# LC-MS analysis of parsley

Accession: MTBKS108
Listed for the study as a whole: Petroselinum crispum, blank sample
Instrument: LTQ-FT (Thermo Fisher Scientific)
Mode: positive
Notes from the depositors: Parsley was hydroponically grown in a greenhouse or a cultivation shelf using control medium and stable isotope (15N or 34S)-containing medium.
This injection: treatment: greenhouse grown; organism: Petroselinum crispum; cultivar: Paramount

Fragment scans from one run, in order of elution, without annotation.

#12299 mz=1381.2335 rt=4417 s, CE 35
1218.4166[100] / 1362.2782[45]

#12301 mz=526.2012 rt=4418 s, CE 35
400.0397[100] / 399.1078[42] / 508.3200[16] / 507.4645[12] / 439.9562[9] / 468.3685[6] / 494.0060[5] / 396.1782[5] / 412.1365[5] / 400.9178[5] / 235.1068[5] / 405.8909[5] / 327.0906[5] / 419.2292[4] / 259.7713[4] / 358.3845[3] / 410.4246[3] / 209.0833[3] / 194.8752[3] / 457.2480[3] / 389.1304[3] / 490.0723[3] / 394.2723[3] / 422.0213[3] / 238.1988[2] / 484.4696[2] / 391.2081[2] / 190.2359[2] / 275.1870[2] / 392.2473[2]

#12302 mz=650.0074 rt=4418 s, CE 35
397.9626[100] / 524.1003[42] / 603.8228[18] / 352.0571[11] / 271.1945[10] / 631.3273[5] / 308.1757[4] / 469.4341[2]

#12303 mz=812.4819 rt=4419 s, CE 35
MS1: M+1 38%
278.9483[100] / 234.8757[82] / 776.9747[78] / 263.0852[71] / 294.9719[69] / 685.7613[69] / 410.7855[64] / 323.0952[62] / 794.1927[55] / 251.1438[55] / 454.9557[53] / 559.2819[42] / 705.1884[39] / 350.7397[33] / 665.3918[30] / 261.1920[26] / 543.0338[24] / 325.2149[23] / 645.0263[23] / 683.4540[22] / 632.5428[20] / 401.3342[20] / 409.1732[20] / 382.9568[20] / 307.2268[20] / 531.5227[18] / 750.0258[18] / 394.8309[18] / 439.4615[17] / 576.8851[16] / 361.4104[16] / 280.7488[16] / 498.9910[15] / 678.3179[14] / 479.3462[14] / 687.0480[14]

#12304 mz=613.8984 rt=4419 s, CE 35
595.1696[100] / 596.2034[68] / 569.3095[47] / 361.0350[35] / 343.1335[30] / 441.1511[29] / 527.3274[29] / 567.1346[27] / 553.4882[26] / 568.0156[26] / 499.2225[25] / 451.2836[25] / 467.4968[22] / 223.0582[21] / 577.4722[21] / 423.4302[21] / 511.3296[21] / 583.2194[20] / 253.1289[19] / 267.0323[19] / 481.2639[19] / 449.2570[19] / 316.1747[18] / 369.6749[17] / 483.5613[16] / 411.1924[16] / 353.3837[16] / 341.3217[16] / 539.1478[16] / 500.3021[15] / 317.1893[14] / 315.0331[14] / 555.1995[13] / 396.9487[13] / 482.9266[13] / 525.4722[13]

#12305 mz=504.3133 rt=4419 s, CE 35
460.5417[100] / 487.5644[33] / 489.1860[28] / 477.3683[25] / 338.3762[23] / 459.4103[21] / 362.3216[21] / 426.2456[12] / 178.0086[12] / 458.2133[11] / 300.1349[11] / 301.1646[11] / 445.1512[9] / 209.9223[9] / 433.4013[9] / 454.8644[9] / 276.2651[7] / 461.4446[4]

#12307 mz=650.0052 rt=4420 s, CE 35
398.0303[100] / 524.1240[37] / 604.0982[13] / 351.9718[11] / 271.1457[8] / 603.4237[7] / 308.1773[6] / 631.2200[4] / 567.1505[4] / 605.2144[3] / 519.6769[3]

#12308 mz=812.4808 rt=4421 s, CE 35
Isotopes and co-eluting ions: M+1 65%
263.0893[100] / 367.0707[95] / 250.9760[84] / 278.9161[84] / 235.1187[69] / 560.2553[46] / 365.0909[33] / 306.8341[32] / 322.9243[32] / 542.7524[32] / 645.7697[31] / 289.0916[29] / 780.2963[28] / 776.9164[28] / 410.6956[27] / 749.4641[25] / 794.3535[25] / 311.2655[23] / 775.9775[23] / 395.0758[23] / 321.3597[22] / 588.6440[21] / 305.1386[20] / 253.1030[18] / 498.9278[18] / 455.1351[18] / 564.3779[17] / 793.5509[16] / 545.6192[16] / 682.9689[16] / 385.2085[15] / 456.3179[15] / 614.7881[14] / 452.1797[14] / 286.9432[14] / 501.1400[13]

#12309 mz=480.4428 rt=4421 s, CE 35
393.2495[100] / 463.3048[63] / 435.3748[61] / 462.3766[58] / 423.1961[58] / 296.3142[51] / 253.1424[44] / 471.7847[40] / 372.2120[40] / 352.3755[32] / 473.2875[27] / 422.2878[26] / 282.8419[23] / 364.1841[22] / 392.1327[19] / 381.4628[19] / 336.2366[16] / 421.2534[15] / 366.1724[15] / 246.2113[11] / 397.4161[11] / 437.2860[11] / 434.1554[10] / 221.8599[10] / 376.2503[9] / 418.2911[9] / 374.8373[8] / 235.9950[8] / 438.9875[8] / 450.3902[8] / 338.0496[8] / 292.1159[8] / 448.2830[7] / 424.3597[7] / 309.2994[7] / 420.3321[6]

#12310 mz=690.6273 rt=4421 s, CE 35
672.6063[100] / 585.6281[45] / 647.2692[26] / 630.3206[23] / 311.3524[23] / 646.4573[21] / 547.1540[17] / 409.4872[17] / 600.2750[15] / 539.2862[15] / 197.1581[14] / 564.5515[14] / 642.4029[12] / 658.3428[12] / 591.6225[12] / 629.2130[12] / 542.9615[11] / 604.4356[11] / 458.1578[10] / 615.7615[10] / 572.2176[10] / 351.2395[10] / 601.4077[10] / 549.0134[10] / 491.1855[9] / 560.1093[9] / 659.0237[9] / 673.3368[9] / 438.4533[8] / 628.1791[8] / 632.5811[8] / 558.1454[8] / 645.2062[8] / 605.9713[8] / 587.7977[8] / 617.9738[7]

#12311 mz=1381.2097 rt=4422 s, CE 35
1150.8105[100] / 1030.8306[88] / 1245.6748[76] / 1186.5432[74] / 1218.3928[55] / 1282.2362[39]

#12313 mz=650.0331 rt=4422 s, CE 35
398.0088[100] / 523.9858[61] / 603.9233[19] / 351.9907[13] / 631.3009[5] / 622.0009[5] / 271.1453[5] / 308.0121[4] / 632.2162[3] / 586.7158[2] / 487.3240[2] / 613.6385[2] / 561.1550[2]

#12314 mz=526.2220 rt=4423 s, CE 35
400.3320[100] / 398.8044[27] / 508.4290[24] / 326.6664[10] / 253.9561[10] / 335.1702[10] / 507.4155[9] / 422.4562[8] / 466.4688[8] / 464.3729[8] / 227.0339[8] / 297.9651[6] / 468.3751[6] / 440.3893[6] / 420.2777[6] / 467.2770[6] / 509.3477[6] / 240.1050[5] / 337.3173[5] / 348.2183[5] / 438.4152[5] / 483.4321[5] / 276.3323[5] / 265.0544[4] / 275.1955[4] / 159.0962[4] / 239.1132[4] / 347.2563[4] / 313.2932[4] / 451.1710[4] / 407.0753[4] / 323.1812[3] / 465.4348[3] / 495.1928[3] / 498.4749[3] / 429.3460[2]

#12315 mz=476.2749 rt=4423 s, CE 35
335.2227[100] / 458.2200[6] / 272.1886[4] / 270.9761[3]

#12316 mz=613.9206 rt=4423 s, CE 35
595.2917[100] / 568.2833[43] / 513.2321[37] / 567.1812[36] / 362.1837[34] / 405.3833[33] / 361.1437[31] / 596.1765[31] / 413.1923[29] / 555.4798[27] / 569.4346[24] / 553.4361[23] / 509.6232[23] / 581.4166[21] / 346.1788[20] / 315.0735[19] / 254.3206[19] / 451.9456[19] / 339.3109[18] / 399.0781[18] / 267.3299[18] / 505.4943[18] / 397.2665[17] / 583.1104[17] / 387.8846[17] / 313.0873[16] / 551.4297[16] / 253.0844[16] / 351.3009[16] / 487.0806[15] / 565.2104[15] / 495.5878[15] / 337.0080[14] / 325.2178[14] / 467.2103[14] / 407.2388[14]

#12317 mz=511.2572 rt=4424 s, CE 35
253.0774[100] / 492.9047[21] / 467.0167[17] / 451.1745[15] / 493.7010[15] / 468.2276[13] / 453.3776[13] / 437.9426[12] / 423.3531[11] / 267.0370[11] / 437.3278[10] / 353.1609[9] / 479.1313[9] / 349.3528[9] / 323.0611[8] / 297.2286[7] / 439.2391[7] / 364.8725[7] / 481.8294[7] / 237.1901[6] / 325.3881[6] / 381.3608[6] / 269.3204[6] / 299.3307[6] / 225.0870[6] / 405.3655[6] / 279.1626[5] / 258.7712[5] / 502.8184[5] / 309.0887[5] / 371.2604[5] / 397.2415[4] / 283.1973[4] / 470.0770[4] / 363.3223[3] / 307.1815[3]

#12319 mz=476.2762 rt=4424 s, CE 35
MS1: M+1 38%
335.3214[100] / 458.2610[6] / 272.1269[4]

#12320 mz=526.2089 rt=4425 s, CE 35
400.0645[100] / 399.0655[74] / 400.6689[29] / 491.9503[27] / 498.1702[26] / 466.3266[22] / 507.2593[21] / 508.4612[20] / 509.2046[18] / 361.2440[16] / 406.1787[15] / 224.9767[15] / 246.9799[13] / 489.2865[11] / 349.2524[10] / 425.3263[10] / 486.2908[10] / 462.0924[10] / 436.5301[10] / 237.2877[10] / 410.4270[10] / 464.3607[10] / 253.2187[10] / 158.8936[9] / 212.8926[9] / 392.7988[9] / 327.0636[8] / 381.0875[8] / 296.1674[7] / 222.1530[7] / 490.1521[7] / 409.0698[7] / 446.4577[7] / 196.9412[6] / 352.3890[6] / 506.3960[6]

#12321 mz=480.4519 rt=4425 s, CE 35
462.2237[100] / 423.2293[83] / 463.4046[18] / 269.0473[17] / 420.6769[16] / 311.1945[16] / 403.1554[16] / 391.4702[16] / 293.1512[16] / 350.2141[15] / 404.4695[15] / 393.3647[14] / 183.8895[11] / 166.8706[11] / 298.1657[11] / 369.3834[10] / 287.0182[9] / 270.0717[9] / 353.1989[9] / 219.1730[9] / 277.0458[8] / 332.7436[8] / 453.7065[8] / 325.0296[7] / 319.2894[7] / 339.2990[7] / 336.2321[6] / 444.2537[6] / 235.2935[6] / 338.3887[6] / 421.2938[6] / 337.2794[5] / 439.1632[5] / 305.3727[5] / 415.1981[5] / 265.2733[5]

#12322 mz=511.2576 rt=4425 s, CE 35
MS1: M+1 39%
253.1554[100] / 493.3270[25] / 259.0248[10] / 423.4402[9] / 409.4366[9] / 451.3219[8] / 307.1008[8] / 379.1928[8] / 323.1321[8] / 367.3517[8] / 494.1616[7] / 279.1639[7] / 309.1959[6] / 467.2711[6] / 353.3639[6] / 263.1283[6] / 453.4454[5] / 492.5546[5] / 235.1897[5] / 456.9783[5] / 425.0536[4] / 407.1416[4] / 339.1858[4] / 193.1933[4] / 432.8659[4] / 350.9894[4] / 443.2766[4] / 281.2744[4] / 365.3435[3] / 242.1997[3] / 483.4680[3] / 197.1659[3] / 475.5558[3] / 390.1568[3] / 481.2543[2] / 391.4653[2]

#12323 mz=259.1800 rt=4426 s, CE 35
144.0978[100] / 161.0300[86] / 242.2009[45]

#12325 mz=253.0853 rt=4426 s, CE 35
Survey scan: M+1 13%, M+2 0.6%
151.0263[100] / 237.9696[13] / 128.9728[12] / 225.0836[9] / 152.0559[6] / 185.1976[6] / 197.0262[6] / 178.9527[3] / 238.9824[3] / 103.0100[3] / 167.0070[3] / 166.0897[2]

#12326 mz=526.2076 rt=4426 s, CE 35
399.9335[100] / 508.3123[65] / 399.1627[51] / 452.2986[22] / 410.9591[20] / 400.8777[20] / 467.3372[17] / 438.3167[16] / 426.2253[15] / 193.1581[15] / 468.5723[15] / 414.9688[15] / 365.2961[14] / 463.3297[14] / 316.3236[13] / 509.2042[12] / 436.2632[12] / 376.2146[11] / 350.9699[11] / 466.3716[11] / 424.1531[11] / 254.3117[10] / 507.1542[9] / 387.3496[9] / 275.2205[9] / 253.2930[9] / 446.6828[8] / 475.5715[8] / 418.9877[8] / 261.2885[8] / 398.1262[8] / 480.1485[7] / 419.9561[7] / 421.4693[7] / 441.1157[7] / 485.0001[7]

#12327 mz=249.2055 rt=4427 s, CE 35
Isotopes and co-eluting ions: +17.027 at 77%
172.9347[100] / 114.8395[26] / 161.0240[10] / 234.1917[10] / 231.1379[9] / 221.0064[7] / 176.9290[7] / 101.0804[6] / 205.1445[6] / 179.1619[6] / 123.1344[4] / 189.0180[4] / 186.9930[3] / 175.0770[3] / 94.9027[3] / 134.9396[3] / 203.0259[2]

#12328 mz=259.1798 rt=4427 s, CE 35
143.9969[100] / 161.0492[75] / 242.2475[42]

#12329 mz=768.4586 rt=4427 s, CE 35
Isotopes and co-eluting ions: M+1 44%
251.0612[100] / 323.0164[83] / 235.0475[69] / 263.0881[61] / 411.0199[58] / 366.8709[56] / 279.0565[53] / 750.1209[49] / 365.1328[40] / 455.2576[25] / 368.8691[24] / 498.7395[23] / 732.8890[22] / 520.5612[21] / 584.8955[20] / 503.3226[16] / 398.8489[15] / 382.9415[15] / 555.3645[14] / 594.1085[14] / 536.1658[13] / 483.1171[12] / 515.8473[11] / 218.7691[11] / 338.9178[10] / 470.4733[10] / 676.3632[10] / 426.7127[9] / 643.0945[9] / 601.3019[9] / 309.0657[9] / 583.0959[9] / 298.3022[9] / 690.3885[9] / 706.4260[8] / 307.0750[8]

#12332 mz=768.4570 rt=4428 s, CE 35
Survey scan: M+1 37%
234.9875[100] / 367.1697[96] / 732.7354[87] / 278.8971[86] / 251.1579[85] / 262.9982[84] / 322.9301[79] / 219.0922[73] / 411.0604[46] / 750.4180[27] / 470.8834[25] / 306.9766[24] / 364.6662[24] / 455.3489[19] / 362.0732[18] / 543.3870[17] / 690.7560[16] / 551.6384[16] / 542.3835[15] / 501.2920[15] / 383.1050[14] / 708.9947[13] / 579.3793[13] / 413.0297[13] / 350.7587[13] / 669.1098[13] / 392.1253[12] / 658.8798[12] / 525.2413[11] / 423.1108[11] / 265.2596[11] / 277.0696[10] / 515.1312[10] / 499.0815[10] / 599.3163[9] / 705.3677[9]

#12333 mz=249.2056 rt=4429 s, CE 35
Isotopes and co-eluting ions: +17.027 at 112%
173.0123[100] / 114.9731[27] / 116.8843[20] / 231.2249[12] / 234.1332[10] / 190.9465[9] / 207.0061[9] / 174.8523[9] / 204.2435[7] / 222.0983[6] / 176.9481[6] / 220.9791[4] / 95.1318[3] / 171.0885[3]

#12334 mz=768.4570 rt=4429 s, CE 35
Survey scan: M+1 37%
751.0581[100] / 234.9291[96] / 278.9777[79] / 411.2435[66] / 264.1074[66] / 251.1382[65] / 622.4678[49] / 543.8995[45] / 709.4209[45] / 439.1317[44] / 423.3128[40] / 365.0176[35] / 307.9818[34] / 483.3674[32] / 307.0152[31] / 262.9803[30] / 309.0180[30] / 607.6641[30] / 565.1241[29] / 711.1030[29] / 637.2571[27] / 457.4188[27] / 353.3971[25] / 562.5637[24] / 555.5571[23] / 539.2288[21] / 368.0659[21] / 329.1984[21] / 500.1711[19] / 370.0305[19] / 733.8959[19] / 589.6993[19] / 553.3016[18] / 527.3760[18] / 295.1869[17] / 324.1725[16]

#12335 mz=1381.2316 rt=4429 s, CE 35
1204.4392[100] / 1143.5490[88] / 1362.3875[87] / 715.4971[72]

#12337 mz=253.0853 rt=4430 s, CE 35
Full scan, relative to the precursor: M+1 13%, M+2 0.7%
253.0836[100] / 150.9069[21] / 151.9865[10] / 238.2866[3] / 128.9760[2] / 239.1553[2] / 225.1948[2] / 226.2577[2] / 180.1431[1] / 198.2333[1] / 197.0421[1] / 179.1709[1] / 130.0346[1] / 186.0861[1] / 182.9751[1] / 167.1016[1]

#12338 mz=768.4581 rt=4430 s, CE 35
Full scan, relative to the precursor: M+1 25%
235.0090[100] / 251.0865[77] / 733.7519[65] / 411.0409[65] / 278.9662[56] / 323.8694[47] / 309.1761[45] / 455.2199[41] / 367.0551[41] / 453.1533[40] / 751.1953[39] / 732.7746[39] / 307.1177[39] / 351.3046[37] / 264.0865[34] / 659.9207[33] / 567.2691[32] / 279.7465[30] / 692.0493[29] / 294.8176[27] / 597.2329[26] / 474.3231[24] / 500.0492[23] / 607.3980[23] / 271.1716[22] / 438.0778[22] / 219.9592[21] / 407.4728[21] / 252.1839[20] / 453.9500[19] / 395.6675[18] / 541.2679[17] / 307.9766[17] / 661.8925[16] / 219.1183[16] / 413.3372[16]

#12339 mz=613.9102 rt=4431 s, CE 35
595.3832[100] / 483.2483[74] / 525.3476[68] / 555.5004[67] / 553.2919[52] / 441.3178[51] / 484.4127[51] / 421.3484[47] / 469.2883[41] / 554.2200[38] / 311.2131[38] / 535.8180[36] / 596.2726[33] / 239.0785[32] / 539.2477[32] / 407.1863[31] / 339.3731[29] / 361.0989[28] / 513.1761[28] / 371.3417[26] / 384.2923[26] / 569.3275[26] / 570.3762[26] / 465.4786[25] / 481.3417[24] / 577.4513[23] / 409.1155[23] / 583.2664[23] / 367.4398[22] / 597.1389[21] / 269.1191[20] / 413.2167[19] / 455.3605[19] / 351.3021[19] / 537.1445[19] / 323.2278[18]

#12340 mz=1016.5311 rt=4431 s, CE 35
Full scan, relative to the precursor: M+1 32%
854.3015[100] / 707.4686[46] / 725.3170[10] / 836.3889[10] / 887.3621[7] / 998.5106[5] / 818.4855[5] / 941.4438[4] / 869.0636[4] / 779.3171[4] / 689.4097[3] / 869.6722[3] / 529.4530[2] / 766.4506[2]

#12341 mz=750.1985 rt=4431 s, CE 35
731.3381[100] / 535.4142[84] / 687.6464[67] / 496.1461[61] / 533.3400[54] / 394.3965[53] / 497.7917[45] / 614.8937[44] / 619.2719[41] / 676.5405[38] / 474.2569[37] / 515.3419[35] / 499.1111[35] / 340.0988[32] / 425.2486[31] / 662.7626[27] / 717.3068[27] / 651.7283[26] / 450.0800[25] / 629.4286[25] / 732.5682[24] / 534.7990[24] / 705.4283[24] / 617.4064[23] / 561.8655[23] / 270.2300[23] / 632.4980[22] / 691.7130[22] / 592.4389[22] / 675.2101[20] / 485.2010[19] / 375.2291[19] / 339.2334[19] / 633.4908[19] / 507.4073[18] / 340.9576[17]

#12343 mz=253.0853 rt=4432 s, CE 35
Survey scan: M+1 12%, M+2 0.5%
150.9184[100] / 152.0092[28] / 238.0487[12] / 239.1326[10] / 128.9997[10] / 226.1769[7] / 225.0900[5] / 197.1273[5] / 198.1699[5] / 129.9771[4] / 167.1207[4] / 251.0646[3] / 102.9051[3] / 168.1263[3]

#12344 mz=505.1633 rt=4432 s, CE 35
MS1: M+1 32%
253.1262[100] / 301.0869[85] / 487.3677[32] / 430.9723[16] / 486.6679[10] / 469.5086[9] / 313.1476[8] / 462.8875[7] / 210.9981[6] / 249.2202[6] / 460.7038[6] / 399.1728[5] / 459.5104[5] / 272.3237[5] / 452.0768[4] / 489.2100[4] / 291.0841[4] / 461.3323[4] / 414.2548[4] / 279.9684[4] / 261.2997[4] / 488.3887[4] / 341.2661[4] / 329.1595[4] / 363.2426[3] / 271.1613[3] / 152.0294[3] / 275.2982[3] / 375.3360[3] / 433.5061[3] / 287.3335[3] / 303.2338[3] / 310.1824[3] / 476.1385[3] / 281.2422[3] / 359.1862[3]

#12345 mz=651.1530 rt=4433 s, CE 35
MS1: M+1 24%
271.1003[100] / 519.0922[62] / 524.4165[6] / 565.1698[6] / 433.0377[4] / 475.0596[3] / 403.1698[2] / 632.8611[2]

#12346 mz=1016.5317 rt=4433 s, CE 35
854.3771[100] / 707.3882[42] / 725.3851[15] / 836.3801[11] / 869.4121[9] / 998.2903[6] / 887.4551[5] / 779.3645[4] / 941.4165[3] / 818.3859[3] / 529.4761[2] / 689.4466[2]

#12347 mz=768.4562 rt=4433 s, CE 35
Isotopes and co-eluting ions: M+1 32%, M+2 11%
752.0554[100] / 734.6575[90] / 325.0252[72] / 253.1246[67] / 689.0129[57] / 733.5074[56] / 710.3641[52] / 501.1196[49] / 264.1277[45] / 413.2953[44] / 641.1406[40] / 556.1776[40] / 323.9339[38] / 457.0086[36] / 279.8028[36] / 534.1266[34] / 396.9381[34] / 499.2756[34] / 732.3246[33] / 635.2695[32] / 235.0803[31] / 340.7692[31] / 221.1522[31] / 263.0871[31] / 688.2154[30] / 692.2820[29] / 250.7465[28] / 566.3867[27] / 269.1699[27] / 711.3687[26] / 667.5977[26] / 717.1887[26] / 228.1532[25] / 648.9526[25] / 690.1171[24] / 220.0733[24]
